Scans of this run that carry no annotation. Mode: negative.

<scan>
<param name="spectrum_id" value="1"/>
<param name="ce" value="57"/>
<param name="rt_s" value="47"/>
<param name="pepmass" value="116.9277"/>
<mzs>73.029 99.925 111.885 116.928</mzs>
<intensities>14.0 69.9 6.1 100.0</intensities>
</scan>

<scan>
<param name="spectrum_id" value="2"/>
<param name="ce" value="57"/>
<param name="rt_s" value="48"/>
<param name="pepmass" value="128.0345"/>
<mzs>58.156 63.033 73.799 84.660 97.446 124.643 128.035</mzs>
<intensities>11.9 13.1 12.4 11.4 11.9 11.2 100.0</intensities>
</scan>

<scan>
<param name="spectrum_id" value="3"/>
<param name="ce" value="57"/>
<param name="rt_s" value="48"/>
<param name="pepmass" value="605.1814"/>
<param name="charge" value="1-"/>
<mzs>55.190 60.216 75.387 83.139 86.694 130.932 135.214 142.440 262.269 352.897</mzs>
<intensities>76.2 70.2 68.9 100.0 72.4 90.0 80.4 91.0 80.8 83.4</intensities>
</scan>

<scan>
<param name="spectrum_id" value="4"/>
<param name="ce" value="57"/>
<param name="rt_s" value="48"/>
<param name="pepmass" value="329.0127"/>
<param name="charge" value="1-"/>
<mzs>68.039 139.092 168.988 193.984 195.027 239.017 283.007 289.143</mzs>
<intensities>15.6 52.5 17.8 20.9 24.2 90.7 100.0 19.4</intensities>
</scan>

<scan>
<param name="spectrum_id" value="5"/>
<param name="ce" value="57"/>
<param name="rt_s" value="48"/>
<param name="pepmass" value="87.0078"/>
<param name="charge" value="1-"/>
<mzs>58.646 64.081 70.006</mzs>
<intensities>100.0 78.2 83.5</intensities>
</scan>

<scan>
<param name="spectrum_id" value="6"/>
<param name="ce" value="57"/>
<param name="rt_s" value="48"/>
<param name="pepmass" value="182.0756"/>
<mzs>60.438 122.722 138.086 172.115 182.075</mzs>
<intensities>4.9 5.7 89.2 4.7 100.0</intensities>
</scan>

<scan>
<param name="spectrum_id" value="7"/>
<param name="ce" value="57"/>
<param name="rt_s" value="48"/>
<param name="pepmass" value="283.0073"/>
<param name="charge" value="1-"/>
<mzs>64.950 139.092 156.075 168.990 193.985 211.995 232.771 239.017 283.008</mzs>
<intensities>7.1 44.3 7.1 16.4 23.8 9.8 7.0 100.0 18.7</intensities>
</scan>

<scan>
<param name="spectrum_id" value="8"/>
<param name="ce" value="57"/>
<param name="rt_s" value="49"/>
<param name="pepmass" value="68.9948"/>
<mzs>65.625 68.995</mzs>
<intensities>6.0 100.0</intensities>
</scan>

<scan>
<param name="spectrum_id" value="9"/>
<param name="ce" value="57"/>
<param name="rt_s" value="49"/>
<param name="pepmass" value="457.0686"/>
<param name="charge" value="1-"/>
<mzs>64.831 68.794 114.698 272.977</mzs>
<intensities>80.1 70.3 82.9 100.0</intensities>
</scan>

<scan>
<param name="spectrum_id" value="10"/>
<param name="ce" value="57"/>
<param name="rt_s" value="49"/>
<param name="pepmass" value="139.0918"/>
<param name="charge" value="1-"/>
<mzs>76.707 80.731 134.204 139.092</mzs>
<intensities>11.2 13.3 12.8 100.0</intensities>
</scan>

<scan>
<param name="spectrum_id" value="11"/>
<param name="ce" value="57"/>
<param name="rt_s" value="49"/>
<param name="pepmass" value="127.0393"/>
<mzs>67.223 76.955 83.049</mzs>
<intensities>31.7 34.4 100.0</intensities>
</scan>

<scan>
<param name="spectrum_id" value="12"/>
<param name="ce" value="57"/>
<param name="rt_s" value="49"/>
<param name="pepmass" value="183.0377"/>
<mzs>136.070 139.065 139.092</mzs>
<intensities>3.3 3.3 100.0</intensities>
</scan>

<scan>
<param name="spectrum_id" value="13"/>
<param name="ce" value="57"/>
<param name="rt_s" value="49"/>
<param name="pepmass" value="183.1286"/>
<mzs>139.092</mzs>
<intensities>100.0</intensities>
</scan>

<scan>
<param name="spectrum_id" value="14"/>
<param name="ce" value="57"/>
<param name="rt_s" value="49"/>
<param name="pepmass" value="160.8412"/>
<mzs>70.109 82.829 98.730 116.927 123.291 160.841</mzs>
<intensities>6.0 6.1 6.1 24.7 6.9 100.0</intensities>
</scan>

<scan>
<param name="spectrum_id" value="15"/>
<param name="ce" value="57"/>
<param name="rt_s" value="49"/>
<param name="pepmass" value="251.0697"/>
<mzs>54.062 63.050 139.091 141.964 167.842 183.082</mzs>
<intensities>10.9 8.6 24.9 9.6 9.6 100.0</intensities>
</scan>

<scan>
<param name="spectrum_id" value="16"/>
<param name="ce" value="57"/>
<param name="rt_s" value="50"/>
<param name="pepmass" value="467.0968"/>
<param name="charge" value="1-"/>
<mzs>54.149 60.452 66.766 90.509 91.920 160.759 272.043 302.556 332.426 421.090</mzs>
<intensities>52.3 55.4 69.5 54.4 58.8 60.5 59.4 65.9 77.5 100.0</intensities>
</scan>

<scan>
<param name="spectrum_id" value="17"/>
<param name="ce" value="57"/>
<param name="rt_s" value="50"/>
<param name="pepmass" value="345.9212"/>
<mzs>71.987 99.421 115.628 162.838 182.540 258.770</mzs>
<intensities>33.2 30.1 27.5 100.0 27.5 28.6</intensities>
</scan>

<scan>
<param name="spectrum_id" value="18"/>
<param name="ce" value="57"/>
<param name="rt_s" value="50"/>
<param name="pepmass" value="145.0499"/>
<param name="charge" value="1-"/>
<mzs>83.049 87.008 115.920 127.039 128.050</mzs>
<intensities>19.8 100.0 22.3 12.9 10.2</intensities>
</scan>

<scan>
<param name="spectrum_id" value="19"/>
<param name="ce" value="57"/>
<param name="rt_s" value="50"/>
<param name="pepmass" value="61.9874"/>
<mzs>61.987</mzs>
<intensities>100.0</intensities>
</scan>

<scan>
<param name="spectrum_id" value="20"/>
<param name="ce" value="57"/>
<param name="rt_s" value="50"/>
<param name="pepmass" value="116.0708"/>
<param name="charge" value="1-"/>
<mzs>84.001 99.925 116.070</mzs>
<intensities>16.5 100.0 85.1</intensities>
</scan>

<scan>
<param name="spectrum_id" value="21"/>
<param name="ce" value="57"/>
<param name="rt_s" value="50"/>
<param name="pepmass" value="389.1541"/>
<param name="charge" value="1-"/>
<mzs>122.006 183.082 286.750 304.743</mzs>
<intensities>26.3 100.0 23.9 28.7</intensities>
</scan>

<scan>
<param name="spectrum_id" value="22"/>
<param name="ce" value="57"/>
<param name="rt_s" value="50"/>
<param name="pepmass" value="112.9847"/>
<mzs>68.995 112.985</mzs>
<intensities>100.0 3.5</intensities>
</scan>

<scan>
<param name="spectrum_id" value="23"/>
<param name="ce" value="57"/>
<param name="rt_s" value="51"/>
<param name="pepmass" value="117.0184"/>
<mzs>60.009 73.029 99.925</mzs>
<intensities>6.9 32.1 100.0</intensities>
</scan>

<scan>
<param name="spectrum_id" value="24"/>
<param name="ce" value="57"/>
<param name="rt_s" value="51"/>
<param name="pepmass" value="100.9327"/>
<mzs>50.102 100.932</mzs>
<intensities>83.1 100.0</intensities>
</scan>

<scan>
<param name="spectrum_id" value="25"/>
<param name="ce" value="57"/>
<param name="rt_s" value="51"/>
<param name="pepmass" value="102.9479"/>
<mzs>85.069 87.924 96.100 100.038</mzs>
<intensities>58.3 100.0 54.8 51.1</intensities>
</scan>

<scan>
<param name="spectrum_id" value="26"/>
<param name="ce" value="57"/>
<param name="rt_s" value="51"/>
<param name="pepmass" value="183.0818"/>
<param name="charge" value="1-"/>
<mzs>109.139 110.875 139.092 183.082</mzs>
<intensities>4.1 3.5 93.2 100.0</intensities>
</scan>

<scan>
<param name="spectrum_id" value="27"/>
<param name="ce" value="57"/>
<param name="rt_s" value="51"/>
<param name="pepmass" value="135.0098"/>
<mzs>52.159 57.606 67.496 74.692 78.584 126.798</mzs>
<intensities>82.4 91.1 100.0 91.3 95.6 88.3</intensities>
</scan>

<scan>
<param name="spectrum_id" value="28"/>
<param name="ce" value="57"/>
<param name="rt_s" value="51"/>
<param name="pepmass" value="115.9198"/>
<mzs>99.925 115.920</mzs>
<intensities>74.1 100.0</intensities>
</scan>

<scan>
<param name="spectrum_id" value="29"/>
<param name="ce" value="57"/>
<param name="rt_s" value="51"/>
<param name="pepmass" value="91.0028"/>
<mzs>51.419 55.752 70.323 83.999</mzs>
<intensities>100.0 84.5 94.2 98.6</intensities>
</scan>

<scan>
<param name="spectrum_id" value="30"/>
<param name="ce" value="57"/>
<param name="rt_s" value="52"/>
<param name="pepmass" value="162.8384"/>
<mzs>52.163 63.700 83.505 101.865 113.931 162.838</mzs>
<intensities>5.5 4.7 5.5 5.1 5.9 100.0</intensities>
</scan>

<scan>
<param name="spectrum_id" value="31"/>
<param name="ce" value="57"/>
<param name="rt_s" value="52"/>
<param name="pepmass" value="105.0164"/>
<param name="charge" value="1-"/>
<mzs>67.522 72.754 75.812 81.486 93.593</mzs>
<intensities>86.1 81.8 100.0 95.2 91.4</intensities>
</scan>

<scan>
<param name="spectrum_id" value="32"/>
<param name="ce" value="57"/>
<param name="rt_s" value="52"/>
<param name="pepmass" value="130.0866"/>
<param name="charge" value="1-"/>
<mzs>51.224 60.087 70.555 77.626 78.168 79.223 82.429 99.925 102.774 130.087</mzs>
<intensities>7.2 8.6 8.1 9.1 9.0 7.9 8.6 10.0 7.0 100.0</intensities>
</scan>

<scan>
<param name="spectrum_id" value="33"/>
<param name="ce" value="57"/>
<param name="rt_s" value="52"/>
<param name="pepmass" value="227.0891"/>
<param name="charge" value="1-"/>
<mzs>70.911 73.022 85.963 92.995 142.993 183.082 206.921</mzs>
<intensities>48.9 48.6 57.9 100.0 66.6 91.6 55.5</intensities>
</scan>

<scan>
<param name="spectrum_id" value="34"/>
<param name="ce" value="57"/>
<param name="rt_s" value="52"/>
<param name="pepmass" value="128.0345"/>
<mzs>51.305 91.463 118.460 128.035</mzs>
<intensities>12.1 12.7 10.9 100.0</intensities>
</scan>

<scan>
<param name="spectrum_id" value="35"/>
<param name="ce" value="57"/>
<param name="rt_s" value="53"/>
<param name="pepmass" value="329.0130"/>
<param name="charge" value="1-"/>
<mzs>92.955 239.018 283.005 289.708</mzs>
<intensities>45.5 77.4 100.0 49.1</intensities>
</scan>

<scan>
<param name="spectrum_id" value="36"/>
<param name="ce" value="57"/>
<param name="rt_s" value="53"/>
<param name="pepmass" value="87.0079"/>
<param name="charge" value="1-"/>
<mzs>53.961 83.721</mzs>
<intensities>94.6 100.0</intensities>
</scan>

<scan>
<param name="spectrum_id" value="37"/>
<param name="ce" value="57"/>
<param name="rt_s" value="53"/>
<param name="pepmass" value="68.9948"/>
<mzs>51.264 52.155 55.048 63.625 64.314 68.995</mzs>
<intensities>6.7 6.2 6.4 6.6 7.0 100.0</intensities>
</scan>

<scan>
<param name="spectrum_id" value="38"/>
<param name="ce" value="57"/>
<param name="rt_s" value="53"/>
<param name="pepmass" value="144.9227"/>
<mzs>83.049 87.008 115.920 128.858</mzs>
<intensities>26.2 100.0 84.2 28.7</intensities>
</scan>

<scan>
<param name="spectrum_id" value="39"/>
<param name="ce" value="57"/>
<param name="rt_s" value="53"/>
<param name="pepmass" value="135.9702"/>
<mzs>75.600 89.394 101.443 135.970</mzs>
<intensities>21.4 19.1 18.6 100.0</intensities>
</scan>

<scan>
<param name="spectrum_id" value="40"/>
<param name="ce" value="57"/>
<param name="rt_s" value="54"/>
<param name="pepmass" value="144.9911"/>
<mzs>83.049 87.008 92.911 104.930 115.920</mzs>
<intensities>29.6 100.0 23.1 22.1 77.1</intensities>
</scan>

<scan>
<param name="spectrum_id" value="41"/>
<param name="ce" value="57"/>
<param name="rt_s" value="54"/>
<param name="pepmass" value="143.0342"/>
<mzs>56.156 58.203 63.364 68.755 69.911 92.644 93.303 96.319 99.586 137.291</mzs>
<intensities>85.3 79.5 90.8 83.7 76.7 94.8 97.8 100.0 84.4 98.8</intensities>
</scan>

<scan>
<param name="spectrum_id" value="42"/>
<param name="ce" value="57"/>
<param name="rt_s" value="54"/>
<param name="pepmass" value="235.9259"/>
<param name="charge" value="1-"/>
<mzs>63.019 66.910 122.056 206.754 221.277</mzs>
<intensities>77.2 75.4 95.6 86.6 100.0</intensities>
</scan>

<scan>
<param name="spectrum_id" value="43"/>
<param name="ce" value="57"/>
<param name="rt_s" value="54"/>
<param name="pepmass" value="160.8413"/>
<mzs>53.023 99.925 116.928 119.990 136.039 142.925 154.035 160.842</mzs>
<intensities>5.9 16.6 59.3 6.1 6.0 8.7 6.5 100.0</intensities>
</scan>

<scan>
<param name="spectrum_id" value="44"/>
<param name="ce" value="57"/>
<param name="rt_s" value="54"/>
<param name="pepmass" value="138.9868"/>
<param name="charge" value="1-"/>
<mzs>65.781 101.244 104.932 113.878 134.158 134.590</mzs>
<intensities>59.4 75.7 100.0 70.2 67.6 69.5</intensities>
</scan>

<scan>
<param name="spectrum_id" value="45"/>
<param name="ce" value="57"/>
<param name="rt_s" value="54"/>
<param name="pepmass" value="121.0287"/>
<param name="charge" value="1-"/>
<mzs>50.403 50.831 121.029</mzs>
<intensities>17.9 18.5 100.0</intensities>
</scan>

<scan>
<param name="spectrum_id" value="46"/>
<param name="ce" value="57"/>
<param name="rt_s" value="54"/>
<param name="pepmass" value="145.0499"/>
<mzs>68.966 83.049 87.008 99.998 115.920 142.106</mzs>
<intensities>18.4 22.4 100.0 20.3 53.2 20.6</intensities>
</scan>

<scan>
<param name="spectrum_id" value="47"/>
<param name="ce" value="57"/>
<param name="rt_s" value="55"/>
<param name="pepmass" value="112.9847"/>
<mzs>68.995 112.985</mzs>
<intensities>100.0 3.8</intensities>
</scan>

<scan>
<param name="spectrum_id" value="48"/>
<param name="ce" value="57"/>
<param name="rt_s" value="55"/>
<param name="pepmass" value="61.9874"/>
<mzs>61.987</mzs>
<intensities>100.0</intensities>
</scan>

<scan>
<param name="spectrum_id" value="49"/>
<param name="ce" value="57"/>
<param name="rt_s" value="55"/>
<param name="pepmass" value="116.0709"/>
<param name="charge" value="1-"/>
<mzs>71.774 76.506 78.780 99.925 116.071</mzs>
<intensities>9.0 9.4 10.1 100.0 53.8</intensities>
</scan>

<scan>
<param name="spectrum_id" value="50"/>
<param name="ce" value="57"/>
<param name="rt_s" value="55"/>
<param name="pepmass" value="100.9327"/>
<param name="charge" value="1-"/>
<mzs>51.366 57.325 67.332 100.932</mzs>
<intensities>63.0 53.3 54.6 100.0</intensities>
</scan>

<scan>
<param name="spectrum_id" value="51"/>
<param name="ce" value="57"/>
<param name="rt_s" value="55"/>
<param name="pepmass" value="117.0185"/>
<mzs>73.028 99.925 100.925</mzs>
<intensities>21.2 100.0 6.2</intensities>
</scan>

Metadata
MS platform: Thermo Q Exactive HF hybrid Orbitrap
Run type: blank
Dataset: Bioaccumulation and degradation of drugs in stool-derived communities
